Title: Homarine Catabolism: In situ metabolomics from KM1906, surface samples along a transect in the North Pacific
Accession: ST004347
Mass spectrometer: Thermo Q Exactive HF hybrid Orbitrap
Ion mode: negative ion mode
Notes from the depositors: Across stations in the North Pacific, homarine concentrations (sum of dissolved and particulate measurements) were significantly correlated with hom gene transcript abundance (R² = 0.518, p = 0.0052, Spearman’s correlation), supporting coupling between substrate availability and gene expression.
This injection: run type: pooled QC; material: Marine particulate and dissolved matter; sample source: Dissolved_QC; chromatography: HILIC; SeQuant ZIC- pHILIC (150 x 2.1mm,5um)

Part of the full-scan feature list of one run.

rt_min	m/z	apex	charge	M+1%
16.75	150.030	9.9e4	-	-
16.75	225.089	8.5e4	-	-
16.75	165.077	8.1e4	-	-
16.75	191.093	8.1e4	-	-
16.75	200.057	7.1e4	-	-
16.75	138.987	6.7e4	-	-
16.75	69.008	6.4e4	-	-
16.75	158.046	6.0e4	-	-
16.75	151.062	5.6e4	-	-
16.76	138.943	6.9e4	-	-
16.76	127.050	4.1e4	-	-
16.76	163.987	3.9e4	-	-
16.78	209.009	6.7e4	-	-
16.78	226.875	5.3e4	-	-
16.78	224.930	5.0e4	-	-
16.80	141.000	1.7e5	-	-
16.80	164.983	6.3e4	-	-
16.80	98.955	6.0e4	-	-
16.80	366.927	5.3e4	-	-
16.81	151.039	6.2e4	-	-
16.81	184.967	4.4e4	-	-
16.81	123.544	4.3e4	-	-
16.83	187.097	7.1e4	-	-
16.83	107.037	6.1e4	-	-
16.84	380.906	6.5e4	-	-
16.84	357.885	5.9e4	-	-
16.84	215.083	4.5e4	-	-
16.87	518.850	5.9e4	-	-
16.89	152.986	2.5e5	-	-
16.89	257.925	1.2e5	-	-
16.89	211.912	7.5e4	-	-
16.89	233.924	6.1e4	-	-
16.90	61.017	1.2e5	-	-
16.90	74.024	9.1e4	-	-
16.90	212.240	5.0e4	-	-
16.90	275.936	4.6e4	-	-
16.90	88.003	4.4e4	-	-
16.92	65.997	1.7e5	-	-
16.92	96.008	1.2e5	-	-
16.92	99.019	1.1e5	-	-
16.92	113.035	9.1e4	-	-
16.92	297.918	9.0e4	-	-
16.92	100.039	6.8e4	-	-
16.92	115.014	6.0e4	-	-
16.92	260.918	5.8e4	-	-
16.92	135.067	5.2e4	-	-
16.92	238.870	5.1e4	-	-
16.92	143.071	4.4e4	-	-
16.94	108.019	2.6e5	-	-
16.94	81.045	2.3e5	-	-
16.94	82.040	2.1e5	-	-
16.94	107.024	2.0e5	-	-
16.94	95.024	1.9e5	-	-
16.94	110.035	1.6e5	-	-
16.94	436.858	1.1e5	-	-
16.94	166.061	9.5e4	-	-
16.94	178.062	7.6e4	-	-
16.94	161.082	7.4e4	-	-
16.94	94.004	7.2e4	-	-
16.94	139.050	7.2e4	-	-
16.94	200.094	6.4e4	-	-
16.94	203.057	4.9e4	-	-
16.94	158.016	4.6e4	-	-
16.94	162.078	4.0e4	-	-
16.95	234.932	8.9e4	-	-
16.95	337.908	5.2e4	-	-
16.95	328.925	4.7e4	-	-
16.95	116.034	4.3e4	-	-
16.97	128.034	4.8e4	-	-
16.98	222.992	1.1e5	-	-
17.00	135.970	6.5e4	-	-
17.00	540.832	5.1e4	-	-
17.00	151.051	4.6e4	-	-
17.00	99.044	4.3e4	-	-
17.01	156.056	8.1e4	-	-
17.01	110.043	7.7e4	-	-
17.01	140.046	7.4e4	-	-
17.01	185.154	7.1e4	-	-
17.01	110.024	5.8e4	-	-
17.03	138.066	1.7e5	-	-
17.03	125.035	1.3e5	-	-
17.03	97.040	1.1e5	-	-
17.03	127.050	6.8e4	-	-
17.03	338.896	6.1e4	-	-
17.03	225.089	5.7e4	-	-
17.03	172.970	5.4e4	-	-
17.03	72.008	4.9e4	-	-
17.03	351.861	4.1e4	-	-
17.05	144.056	1.2e5	-	-
17.05	228.089	6.5e4	-	-
17.05	213.186	5.9e4	-	-
17.05	135.030	5.5e4	-	-
17.05	228.871	5.3e4	-	-
17.05	193.073	5.3e4	-	-
17.05	204.089	5.1e4	-	-
17.05	158.046	4.4e4	-	-
17.06	118.040	2.7e5	-	-
17.06	189.078	1.9e5	-	-
17.06	90.009	1.8e5	-	-
17.06	119.060	1.0e5	-	-
17.06	203.093	8.6e4	-	-
17.06	191.057	8.4e4	-	-
17.06	210.078	8.1e4	-	-
17.06	150.030	7.9e4	-	-
17.06	174.067	6.4e4	-	-
17.06	196.062	6.4e4	-	-
17.06	200.094	5.8e4	-	-
17.06	299.913	5.3e4	-	-
17.06	162.078	4.5e4	-	-
17.06	215.093	4.4e4	-	-
17.08	224.930	7.9e4	-	-
17.09	69.008	9.2e4	-	-
17.09	84.019	8.6e4	-	-
17.09	98.035	5.1e4	-	-
17.11	212.019	8.1e4	-	-
17.11	357.884	6.1e4	-	-
17.11	165.041	4.2e4	-	-
17.12	164.983	7.6e4	-	-
17.12	226.875	6.9e4	-	-
17.12	359.881	5.6e4	-	-
17.12	143.071	5.5e4	-	-
17.12	237.871	5.4e4	-	-
17.12	157.086	5.2e4	-	-
17.12	226.986	4.6e4	-	-
17.14	275.935	4.7e4	-	-
17.17	380.906	6.7e4	-	-
17.19	337.908	6.0e4	-	-
17.20	61.017	2.1e5	-	-
17.20	174.962	6.1e4	-	-
17.22	376.892	4.0e4	-	-
17.23	103.003	4.6e4	-	-
17.23	392.865	4.0e4	-	-
17.25	61.036	5.3e4	-	-
17.26	360.888	4.9e4	-	-
17.28	61.001	1.1e5	-	-
17.28	132.019	4.4e4	-	-
17.28	234.872	4.3e4	-	-
17.30	313.931	4.5e4	-	-
17.31	270.992	1.6e5	-	-
17.31	225.004	1.2e5	-	-
17.31	420.855	9.5e4	-	-
17.31	283.630	5.5e4	-	-
17.31	212.236	5.4e4	-	-
17.33	148.112	6.4e4	-	-
17.33	474.948	4.8e4	-	-
17.34	310.902	1.2e5	-	-
17.34	398.873	9.8e4	-	-
17.34	357.884	6.0e4	-	-
17.34	89.013	5.9e4	-	-
17.34	235.121	5.6e4	-	-
17.34	328.926	4.7e4	-	-
17.36	187.062	1.6e5	-	-
17.36	93.008	1.6e5	-	-
17.36	90.009	1.4e5	-	-
17.36	160.051	1.2e5	-	-
17.36	67.029	8.4e4	-	-
17.36	287.954	6.7e4	-	-
17.36	359.880	4.0e4	-	-
17.37	123.055	2.3e5	-	-
17.37	162.067	1.9e5	-	-
17.37	177.078	1.6e5	-	-
17.37	186.933	1.6e5	-	-
17.37	94.029	9.7e4	-	-
17.37	184.062	8.4e4	-	-
17.37	134.071	8.2e4	-	-
17.37	205.073	7.2e4	-	-
17.37	161.082	7.2e4	-	-
17.37	120.019	6.5e4	-	-
17.37	108.039	5.8e4	-	-
17.37	104.024	5.6e4	-	-
17.37	193.073	5.0e4	-	-
17.39	111.936	1.9e5	-	-
17.39	94.996	4.1e4	-	-
17.39	260.918	4.0e4	-	-
17.41	225.089	5.7e4	-	-
17.41	179.057	5.7e4	-	-
17.41	110.024	4.4e4	-	-
17.41	103.003	4.2e4	-	-
17.41	299.913	3.9e4	-	-
17.42	518.850	6.7e4	-	-
17.42	129.018	6.0e4	-	-
17.44	224.930	5.6e4	-	-
17.44	192.023	5.5e4	-	-
17.44	158.035	4.9e4	-	-
17.45	133.059	6.7e4	-	-
17.45	112.985	5.7e4	-	-
17.45	72.008	5.5e4	-	-
17.48	111.008	8.0e4	-	-
17.48	440.873	7.0e4	-	-
17.50	227.058	7.5e4	-	-
17.50	174.078	7.2e4	-	-
17.50	178.062	5.6e4	-	-
17.50	517.854	5.6e4	-	-
17.50	158.072	5.1e4	-	-
17.50	237.871	4.9e4	-	-
17.51	474.843	7.9e4	-	-
17.51	240.871	7.4e4	-	-
17.51	474.948	7.1e4	-	-
17.51	157.086	6.4e4	-	-
17.51	61.036	5.7e4	-	-
